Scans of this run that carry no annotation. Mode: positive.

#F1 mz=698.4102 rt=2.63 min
strong (>30%): 183.1295 211.1267 217.1013 312.1809 318.1553 528.3004
medium (5-30%): 268.1522 294.1693 313.1843 482.2932

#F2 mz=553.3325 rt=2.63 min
strong (>30%): 244.1142
medium (5-30%): 70.0322 127.0612 147.0532 155.0592 183.1293 211.1267 227.0869 245.1171 553.3326

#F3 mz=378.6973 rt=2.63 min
strong (>30%): 70.0321 84.0499 110.0437 129.0770 166.0396 251.1357 263.1250
medium (5-30%): 120.0546 223.1387 234.1085

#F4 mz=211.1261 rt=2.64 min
strong (>30%): 70.0322 138.1035 154.0512 211.1270
medium (5-30%): 86.0658 98.0309 114.0645 153.0426 155.1317 183.1292

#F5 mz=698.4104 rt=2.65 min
strong (>30%): 183.1293 211.1267 217.1012 312.1809 318.1554 528.2996
medium (5-30%): 268.1517 294.1687 313.1836 482.2929

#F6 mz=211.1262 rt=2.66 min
strong (>30%): 70.0323 114.0644 138.1036 154.0509 183.1289 211.1264
medium (5-30%): 72.0118 98.0310 153.0425 166.1015

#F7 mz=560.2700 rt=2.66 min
strong (>30%): 169.0761 245.0984
medium (5-30%): 70.0320 120.0546 141.0785 217.1162 246.1016 316.1546 392.1745 560.2693

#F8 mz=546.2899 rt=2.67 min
strong (>30%): 233.1126 261.1092
medium (5-30%): 70.0320 116.0440 136.0513 143.0941 234.1159 262.1121 279.1214 376.1790

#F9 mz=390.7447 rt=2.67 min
strong (>30%): 84.0498 147.0529 183.1291 244.1138
medium (5-30%): 70.0322 129.0772 130.0244 181.1131 227.0865 341.2449

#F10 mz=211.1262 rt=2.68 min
strong (>30%): 70.0321 98.0312 114.0643 138.1035 154.0508 211.1264
medium (5-30%): 72.0118 155.1328 166.1008 183.1291

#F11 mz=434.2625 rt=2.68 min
strong (>30%): 147.0530 244.1142
medium (5-30%): 70.0318 129.0770 130.0246 216.1170 227.0861 297.1803 315.1922 428.2808

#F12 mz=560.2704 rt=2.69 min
strong (>30%): 141.0784 169.0759 245.0982
medium (5-30%): 70.0321 120.0544 129.0774 217.1153 246.1014 316.1550 392.1745

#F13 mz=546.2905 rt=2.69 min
strong (>30%): 233.1125 261.1094
medium (5-30%): 70.0320 116.0440 129.0770 136.0516 143.0946 234.1161 279.1210 376.1784

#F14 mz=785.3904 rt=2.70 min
strong (>30%): 127.0611 155.0595 171.0551 201.0870 229.0840 417.2109 597.2703 710.3557 785.3899
medium (5-30%): 189.0670

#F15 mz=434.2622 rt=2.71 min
strong (>30%): 129.0771 147.0531 244.1140 302.1382
medium (5-30%): 70.0321 84.0497 130.0248 216.1173 247.0959 315.1924

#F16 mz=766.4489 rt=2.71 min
strong (>30%): 129.0770 399.2532 766.4484
medium (5-30%): 169.1127 197.1098 268.1526 465.2407 564.3123 635.3512 764.4324

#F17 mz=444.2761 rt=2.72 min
strong (>30%): 70.0318 84.0496 86.0660 110.0432 120.0540 129.0771 155.0593 166.0291 183.0569 200.0840

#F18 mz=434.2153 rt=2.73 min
strong (>30%): 110.0437 129.0771 263.1249
medium (5-30%): 70.0321 84.0498 120.0545 226.1018 244.1139 264.1279 302.1383

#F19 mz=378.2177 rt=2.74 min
strong (>30%): 120.0545 155.0588 183.1291 244.1502 337.2138
medium (5-30%): 70.0322 127.0608 129.0770 147.0898 252.1194

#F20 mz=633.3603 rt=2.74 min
strong (>30%): 147.0531 183.1294 211.1265 260.1465 357.2042
medium (5-30%): 130.0248 136.0512 184.1323 249.1447 358.2072

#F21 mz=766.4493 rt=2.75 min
strong (>30%): 127.0613 129.0770 155.0585 171.0554 189.0673 226.1024 764.4351 766.4463
medium (5-30%): 70.0324 169.1124

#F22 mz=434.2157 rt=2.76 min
strong (>30%): 110.0438 129.0771 263.1252
medium (5-30%): 70.0321 84.0499 120.0545 176.0981 226.1025 251.1357 264.1286

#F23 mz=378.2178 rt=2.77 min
strong (>30%): 120.0544 155.0590 183.1294 244.1504 337.2139
medium (5-30%): 70.0321 127.0614 129.0768 147.0896 226.1382

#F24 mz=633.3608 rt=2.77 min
strong (>30%): 70.0321 86.0656 129.0774 147.0530 155.0595 171.0553 183.1292 211.1267 357.2040
medium (5-30%): 189.0677

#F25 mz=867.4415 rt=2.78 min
strong (>30%): 414.1918 605.3032 867.4405
medium (5-30%): 155.0591 171.0548 189.0677 244.1143 400.1904 577.3079 606.3061

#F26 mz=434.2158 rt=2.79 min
strong (>30%): 110.0437 129.0771 263.1252
medium (5-30%): 70.0321 84.0499 120.0547 226.1029 251.1351 264.1281 355.1522

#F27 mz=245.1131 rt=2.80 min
strong (>30%): 120.0545 154.0510
medium (5-30%): 70.0322 103.0259 153.0431 172.0907 217.1164 245.1125
weak (<5%): 98.0309 148.0522

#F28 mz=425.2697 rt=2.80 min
strong (>30%): 169.1125 183.1293 197.1096 211.1265
medium (5-30%): 70.0321 116.0438 170.1157 212.1292 215.1217 310.2010

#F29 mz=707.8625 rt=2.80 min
strong (>30%): 143.0941 147.0531 213.1065 233.1127 261.1093 397.2379 496.3087 622.8071 623.3087
medium (5-30%): 492.7464

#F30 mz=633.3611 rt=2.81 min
strong (>30%): 183.1295 211.1269 292.1172 293.1020 310.1288 339.1931 520.2739 633.3606
medium (5-30%): 242.1348 452.2815

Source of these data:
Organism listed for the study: Skin microbe isolates
Instrument: impact HD
Preparation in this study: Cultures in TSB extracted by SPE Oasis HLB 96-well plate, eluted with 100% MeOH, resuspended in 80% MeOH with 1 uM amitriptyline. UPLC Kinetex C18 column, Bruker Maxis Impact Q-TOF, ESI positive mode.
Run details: extract: SPE HLB, 100% MeOH elution; medium: TSB; material: culture extract of skin isolate; setting: human skin isolate
Dataset: Human Skin Microbiome Isolates
Tags: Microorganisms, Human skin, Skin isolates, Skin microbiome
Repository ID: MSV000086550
